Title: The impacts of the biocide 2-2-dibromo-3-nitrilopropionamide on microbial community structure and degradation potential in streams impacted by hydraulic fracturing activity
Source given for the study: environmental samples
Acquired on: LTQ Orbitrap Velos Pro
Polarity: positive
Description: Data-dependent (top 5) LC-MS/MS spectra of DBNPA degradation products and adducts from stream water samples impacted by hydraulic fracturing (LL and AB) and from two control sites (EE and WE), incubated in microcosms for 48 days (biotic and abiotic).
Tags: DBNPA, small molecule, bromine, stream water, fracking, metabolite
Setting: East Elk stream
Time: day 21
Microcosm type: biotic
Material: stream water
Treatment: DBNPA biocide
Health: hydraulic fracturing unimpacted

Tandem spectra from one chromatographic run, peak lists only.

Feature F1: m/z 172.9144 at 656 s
vs, above 60% of base peak: 155.0703 / 172.9145 | s, 25-60%: 120.0237 | m, 5-25%: 111.0441 / 129.0241 / 131.9503 / 154.8611 | w, below 5%: 83.0491 / 126.9718 / 149.9613

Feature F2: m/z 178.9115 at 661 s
vs, above 60% of base peak: 178.9115 | m, 5-25%: 169.9059 | w, below 5%: 119.0856 / 120.0237 / 138.9532 / 139.9522 / 147.9585 / 148.9575 / 160.9710 / 161.0597 / 161.0960

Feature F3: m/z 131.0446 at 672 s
vs, above 60% of base peak: 112.9559 | s, 25-60%: 120.0237 | w, below 5%: 80.9713 / 119.9753

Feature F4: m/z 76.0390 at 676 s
vs, above 60% of base peak: 59.0365 | s, 25-60%: 52.1508 / 54.8586 / 54.9226 / 55.2125 / 59.8827 / 67.3589 / 71.3391 / 71.8204 / 73.2688 / 74.2841

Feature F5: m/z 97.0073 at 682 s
vs, above 60% of base peak: 78.9970 | m, 5-25%: 97.0076 | w, below 5%: 79.0541

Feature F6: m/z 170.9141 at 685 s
vs, above 60% of base peak: 170.9141 | m, 5-25%: 120.0237 / 152.9034 | w, below 5%: 55.9259 / 65.0422 / 66.0864 / 80.9713 / 88.8876 / 91.0021 / 117.1413 / 122.9440 / 151.8959 / 152.8634 / 154.0498

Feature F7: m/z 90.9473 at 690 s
vs, above 60% of base peak: 78.9989 / 88.0042 | s, 25-60%: 83.9967 | m, 5-25%: 72.9370 / 77.8762 / 79.9966 | w, below 5%: 74.0862

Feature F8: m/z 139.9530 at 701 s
vs, above 60% of base peak: 98.9613 | s, 25-60%: 120.0236 / 123.0553 / 126.9675 | m, 5-25%: 95.9733 / 116.9719 / 119.9751 / 121.9183 / 122.0712 / 122.9263 | w, below 5%: 55.0245 / 58.0286 / 80.9715 / 96.0555 / 99.0553 / 101.0344 / 108.0031 / 109.0031 / 113.0711

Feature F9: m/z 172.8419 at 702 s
vs, above 60% of base peak: 155.0703 | s, 25-60%: 111.0441 / 120.0236 | m, 5-25%: 129.0240 / 131.9505 / 154.8610 | w, below 5%: 83.0491

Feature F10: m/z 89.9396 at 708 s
vs, above 60% of base peak: 78.9989 / 88.0042 | s, 25-60%: 77.9987 / 83.9967 | m, 5-25%: 66.0073 / 72.0444 / 75.0606 / 82.9967 / 83.9197 / 87.0039

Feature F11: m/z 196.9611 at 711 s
vs, above 60% of base peak: 120.0237 / 180.0404 | s, 25-60%: 98.9842 / 168.9193 | m, 5-25%: 119.9757 / 137.0348 / 151.0755 / 154.0613 / 169.9073 / 170.0222 / 170.9142 / 173.9227 / 177.9202 / 178.9091 / 178.9234 / 180.9097 / 181.0412 / 183.9178 | w, below 5%: 52.9431 / 95.0118 / 179.1075

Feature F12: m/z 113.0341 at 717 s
vs, above 60% of base peak: 95.0490 / 101.5564 | s, 25-60%: 50.9678 / 51.8798 / 60.2546 / 61.0564 / 64.2452 / 67.1364 / 79.4158 / 81.5537 / 88.8134 / 89.5104 / 91.6669 / 94.2027 / 94.7677 / 100.2286 / 101.5084 / 108.8084

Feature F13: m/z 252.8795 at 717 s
vs, above 60% of base peak: 252.8808 | s, 25-60%: 234.8701 | m, 5-25%: 120.0237 | w, below 5%: 196.0966 / 207.8694 / 208.8772 / 208.9325 / 211.9170 / 224.9271 / 225.9403 / 229.8919 / 229.9278 / 232.8703 / 234.9167 / 234.9255 / 235.9242 / 238.8976 / 241.8965 / 242.9001 / 243.9038 / 250.8804

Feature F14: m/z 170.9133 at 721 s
vs, above 60% of base peak: 170.9141 | m, 5-25%: 120.0236 / 152.9035 | w, below 5%: 60.0415 / 68.9874 / 72.9862 / 87.9029 / 105.9350 / 119.9754 / 129.9580 / 141.0434 / 150.1717 / 151.8957 / 152.8632 / 154.0500 / 155.1793

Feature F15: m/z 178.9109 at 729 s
vs, above 60% of base peak: 178.9115 | w, below 5%: 119.0854 / 120.0236 / 138.9530 / 147.9585 / 148.9573 / 160.9588 / 160.9708 / 161.0595 / 161.0959 / 169.9058

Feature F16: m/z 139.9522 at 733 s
vs, above 60% of base peak: 98.9614 / 120.0237 / 126.9676 | m, 5-25%: 95.9734 / 108.0030 / 116.9720 / 119.9752 / 120.9650 / 121.9720 / 122.0712 / 122.9265 / 123.0555 | w, below 5%: 65.9362 / 72.1069 / 81.1171 / 94.9956 / 97.0651 / 97.0759 / 110.8684 / 113.9979 / 118.1422 / 121.0276 / 122.0191 / 138.0356

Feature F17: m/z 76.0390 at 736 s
vs, above 60% of base peak: 51.8070 / 55.0566 / 57.2926 / 58.6677 / 59.6166 / 61.2273 / 63.4678 / 63.6063 / 64.5950 / 71.4043 / 72.7335 / 73.2326 / 74.3747

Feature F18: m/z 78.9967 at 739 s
vs, above 60% of base peak: 51.7424 / 53.0902 / 54.5179 / 54.9241 / 56.6624 / 60.0899 / 63.5438 / 65.5982 / 75.5083

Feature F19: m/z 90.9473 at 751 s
vs, above 60% of base peak: 78.9989 / 88.0042 | s, 25-60%: 83.9967 | m, 5-25%: 50.9724 / 54.9800 / 61.0457 / 72.9373 / 75.0876 / 79.9969 / 80.9715 / 84.9948 / 85.0082 / 89.0022

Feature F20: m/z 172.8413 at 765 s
vs, above 60% of base peak: 155.0704 | s, 25-60%: 111.0441 | m, 5-25%: 120.0237 / 131.9507 / 154.8611 | w, below 5%: 83.0492 / 129.0240 / 149.9614 / 154.9039

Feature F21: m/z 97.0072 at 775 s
vs, above 60% of base peak: 78.9970 | m, 5-25%: 97.0075

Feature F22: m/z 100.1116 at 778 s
vs, above 60% of base peak: 50.3929 / 50.5159 / 50.7179 / 52.8454 / 55.7574 / 59.6629 / 62.4717 / 63.9253 / 73.0300 / 85.3849 / 85.5924 / 92.8066 / 97.5178 / 98.2639 / 98.5076

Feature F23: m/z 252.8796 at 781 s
vs, above 60% of base peak: 252.8808 | s, 25-60%: 234.8700 | m, 5-25%: 120.0237 | w, below 5%: 196.0971 / 207.8692 / 208.8766 / 208.9329 / 211.9170 / 224.9268 / 225.9415 / 229.8916 / 229.9281 / 234.9168 / 234.9249 / 235.9247 / 238.8975 / 241.8967 / 242.9012 / 243.9035 / 250.8813

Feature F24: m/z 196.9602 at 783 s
vs, above 60% of base peak: 120.0236 / 180.0404 | s, 25-60%: 98.9841 | m, 5-25%: 105.9349 / 119.9749 / 137.0346 / 151.0748 / 152.9234 / 154.0612 / 168.9191 / 169.9064 / 170.0230 / 170.9140 / 170.9325 / 172.9149 / 177.9201 / 178.9089 / 180.9097 / 180.9284 / 181.0412 | w, below 5%: 60.9518 / 87.0373 / 94.0432 / 100.9331 / 171.0012 / 171.9221

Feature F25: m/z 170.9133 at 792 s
vs, above 60% of base peak: 170.9141 | m, 5-25%: 120.0236 / 152.9034 | w, below 5%: 54.9453 / 70.0801 / 83.9401 / 84.9300 / 109.1194 / 119.8660 / 119.9506 / 151.8960 / 152.8634 / 154.0497

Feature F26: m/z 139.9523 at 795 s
vs, above 60% of base peak: 98.9613 / 120.0237 | s, 25-60%: 116.9720 / 123.0554 / 126.9675 | m, 5-25%: 95.9734 / 98.0710 / 99.0551 / 101.0347 / 108.0030 / 119.9752 / 121.9716 / 122.0716 / 122.9262 | w, below 5%: 54.0607 / 92.9621 / 119.8671 / 128.1124

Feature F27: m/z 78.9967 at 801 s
vs, above 60% of base peak: 53.0497 / 53.8420 / 53.8630 / 56.9325 / 59.3003 / 60.1693 / 60.2315 / 66.2842 / 67.8368 / 72.4114 / 73.6523

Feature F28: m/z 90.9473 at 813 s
vs, above 60% of base peak: 78.9988 / 88.0042 | s, 25-60%: 83.9966 | m, 5-25%: 58.8920 / 64.0611 / 66.8848 / 66.9321 / 79.0846 / 79.9964

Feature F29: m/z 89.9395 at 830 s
vs, above 60% of base peak: 77.9987 / 78.9989 / 88.0042 | s, 25-60%: 83.9967 / 87.0040 | m, 5-25%: 50.9678 / 51.0357 / 53.9446 / 61.0356 / 72.0443 / 82.9965

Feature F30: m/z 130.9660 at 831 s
vs, above 60% of base peak: 112.9558 | s, 25-60%: 120.0236 / 130.9664 | w, below 5%: 89.9397 / 98.0475 / 113.0343

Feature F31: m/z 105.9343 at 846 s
vs, above 60% of base peak: 87.9445 / 101.5564 | s, 25-60%: 73.9448 | m, 5-25%: 50.2597 / 50.2715 / 51.6751 / 52.9531 / 53.3591 / 58.1098 / 63.6509 / 66.2672 / 67.7655 / 72.8591 / 78.1566 / 78.5629 / 79.8108 / 83.2046 / 97.7850

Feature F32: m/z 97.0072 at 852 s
vs, above 60% of base peak: 78.9970 | m, 5-25%: 97.0074 | w, below 5%: 56.9070 / 57.0849 / 70.9928

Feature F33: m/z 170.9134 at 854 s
vs, above 60% of base peak: 170.9141 | m, 5-25%: 120.0236 / 152.9035 / 154.0499 | w, below 5%: 67.0059 / 68.8936 / 78.0025 / 88.9337 / 96.9430 / 114.1349 / 119.9509 / 119.9751 / 129.9586 / 143.9748 / 147.8227 / 152.8633 / 153.0909 / 155.9744 / 156.9913

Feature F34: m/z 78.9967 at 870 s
vs, above 60% of base peak: 50.7121 / 51.2919 / 52.7444 / 52.8072 / 58.0851 / 60.4470 / 63.6251 / 63.9773 / 66.3618 / 70.8793 / 72.7172

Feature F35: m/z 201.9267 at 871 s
vs, above 60% of base peak: 201.9276 | m, 5-25%: 108.0444 / 192.9223 | w, below 5%: 109.0479 / 120.0237 / 129.9825 / 174.0335 / 184.0759 / 191.9247

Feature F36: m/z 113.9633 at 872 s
vs, above 60% of base peak: 96.0809 / 109.0686 | s, 25-60%: 62.0460 / 71.9610 / 71.9626 / 72.9653

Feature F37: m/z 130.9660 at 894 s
vs, above 60% of base peak: 112.9558 | s, 25-60%: 130.9664 | m, 5-25%: 120.0236 | w, below 5%: 89.9397 / 120.9648

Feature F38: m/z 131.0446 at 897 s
vs, above 60% of base peak: 112.9559 | m, 5-25%: 120.0236 | w, below 5%: 89.9397 / 119.9751

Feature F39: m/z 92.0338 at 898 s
vs, above 60% of base peak: 79.9967 / 89.0020 | s, 25-60%: 76.9394 | m, 5-25%: 84.8678 / 85.8718

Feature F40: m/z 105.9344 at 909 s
vs, above 60% of base peak: 87.9445 | m, 5-25%: 56.0547 / 69.9318 / 73.0682 / 73.9449 / 75.9365 / 77.0996 / 83.9911 / 89.9649 / 90.1044 / 103.0848
